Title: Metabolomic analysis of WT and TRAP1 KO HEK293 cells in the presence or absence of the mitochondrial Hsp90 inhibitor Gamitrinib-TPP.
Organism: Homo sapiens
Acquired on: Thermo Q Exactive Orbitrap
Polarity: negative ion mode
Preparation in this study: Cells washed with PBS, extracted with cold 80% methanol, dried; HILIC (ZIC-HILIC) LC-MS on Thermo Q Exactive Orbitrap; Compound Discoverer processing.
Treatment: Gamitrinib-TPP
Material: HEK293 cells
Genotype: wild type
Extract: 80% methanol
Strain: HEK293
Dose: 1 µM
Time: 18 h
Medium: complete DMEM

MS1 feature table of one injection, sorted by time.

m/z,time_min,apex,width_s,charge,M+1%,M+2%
365.044,8.21,5.2e4,15,-,-,-
276.992,8.21,3.9e4,13,-,-,-
131.986,8.21,2.7e4,55,-,-,-
89.029,8.23,1.9e5,18,-,-,-
89.030,8.23,1.2e5,15,-,-,-
141.012,8.23,6.9e4,45,-,-,-
269.005,8.23,2.7e4,12,-,-,-
174.002,8.25,1.6e5,16,-,-,-
395.042,8.25,6.8e4,18,-,-,-
403.000,8.25,3.5e4,23,-,-,-
232.037,8.25,3.5e4,22,-,-,-
477.045,8.25,3.0e4,14,-,-,-
103.040,8.27,3.2e5,93,-,-,-
146.046,8.27,1.6e5,16,-,-,-
313.039,8.27,1.4e5,24,1,18,-
360.990,8.27,3.2e4,22,-,-,-
286.974,8.29,7.3e4,26,-,-,-
469.029,8.29,4.4e4,25,-,-,-
411.019,8.29,4.3e4,9,-,-,-
529.038,8.29,4.1e4,13,-,-,-
545.014,8.29,3.6e4,18,-,-,-
381.009,8.32,1.0e5,21,-,-,-
463.012,8.32,6.8e4,21,-,-,-
410.988,8.32,4.6e4,20,-,-,-
336.899,8.32,4.2e4,20,-,-,-
344.958,8.32,4.2e4,22,-,-,-
96.020,8.32,3.4e4,31,-,-,-
234.976,8.32,3.2e4,30,-,-,-
427.018,8.32,3.0e4,23,-,-,-
254.949,8.32,2.9e4,18,-,-,-
233.078,8.32,2.7e4,13,-,-,-
447.035,8.34,1.1e5,18,1,22,-
154.947,8.34,1.0e5,74,-,-,-
146.082,8.34,9.1e4,14,-,-,-
119.947,8.34,6.1e4,23,-,-,-
314.928,8.34,2.8e4,18,-,-,-
228.086,8.34,2.8e4,14,-,-,-
155.009,8.34,2.7e4,18,-,-,-
143.991,8.36,3.4e5,21,-,-,-
305.023,8.36,2.3e5,29,-,-,-
387.026,8.36,1.3e5,27,-,-,-
345.016,8.36,9.7e4,26,-,-,-
328.985,8.36,9.3e4,29,-,-,-
232.925,8.36,7.2e4,27,-,-,-
101.981,8.36,4.9e4,16,-,-,-
229.083,8.36,3.4e4,11,-,-,-
400.998,8.36,3.3e4,18,-,-,-
302.948,8.36,3.2e4,27,-,-,-
283.029,8.38,2.9e5,21,-,-,-
365.032,8.38,1.6e5,18,1,21,12
173.957,8.38,1.4e5,59,1,16,-
176.981,8.38,4.1e4,31,-,-,-
285.026,8.38,4.1e4,17,-,-,-
137.991,8.38,3.8e4,23,-,-,-
368.977,8.38,3.7e4,23,-,-,-
232.979,8.40,2.5e5,74,-,-,-
299.006,8.40,1.5e5,21,-,-,-
236.992,8.40,1.2e5,23,1,18,24
174.955,8.40,8.4e4,74,-,-,-
124.004,8.40,8.2e4,7,-,-,-
262.955,8.40,7.1e4,30,-,-,-
142.996,8.40,4.0e4,22,-,-,-
320.997,8.40,3.8e4,26,-,-,-
269.013,8.40,2.7e4,21,-,-,-
263.013,8.43,1.2e5,32,-,-,-
210.932,8.43,5.4e4,57,-,-,-
235.040,8.43,3.9e4,14,-,-,-
235.954,8.45,1.0e5,31,-,-,-
284.030,8.45,5.1e4,17,-,-,-
184.060,8.45,3.0e4,24,-,-,-
201.049,8.47,1.4e5,9,-,-,-
174.030,8.47,9.1e4,10,-,-,-
116.067,8.47,7.2e4,8,-,-,-
422.090,8.47,5.3e4,12,-,-,-
255.133,8.49,8.3e4,8,-,-,-
504.093,8.49,4.5e4,9,-,-,-
236.004,8.49,3.1e4,12,-,-,-
438.066,8.49,2.9e4,9,-,-,-
176.027,8.49,2.6e4,7,-,-,-
280.078,8.51,1.5e5,10,-,-,-
340.086,8.51,1.0e5,11,-,-,-
124.004,8.51,1.0e5,8,-,-,-
253.117,8.51,5.4e4,6,-,-,-
356.064,8.51,4.9e4,11,-,-,-
116.067,8.53,1.3e5,8,-,-,-
212.060,8.53,8.5e4,15,-,-,-
152.002,8.53,7.6e4,18,-,-,-
214.022,8.53,6.5e4,13,-,-,-
274.061,8.53,4.7e4,15,-,-,-
199.034,8.53,4.3e4,9,-,-,-
116.038,8.53,4.2e4,10,-,-,-
362.081,8.53,3.9e4,12,-,-,-
172.015,8.53,3.7e4,13,-,-,-
420.074,8.53,3.5e4,8,-,-,-
119.031,8.53,2.9e4,55,-,-,-
196.059,8.56,2.9e5,17,1,8,-
267.096,8.56,1.5e5,10,-,-,-
187.038,8.56,1.2e5,13,-,-,-
338.071,8.56,4.8e4,9,-,-,-
214.049,8.56,3.9e4,16,-,-,-
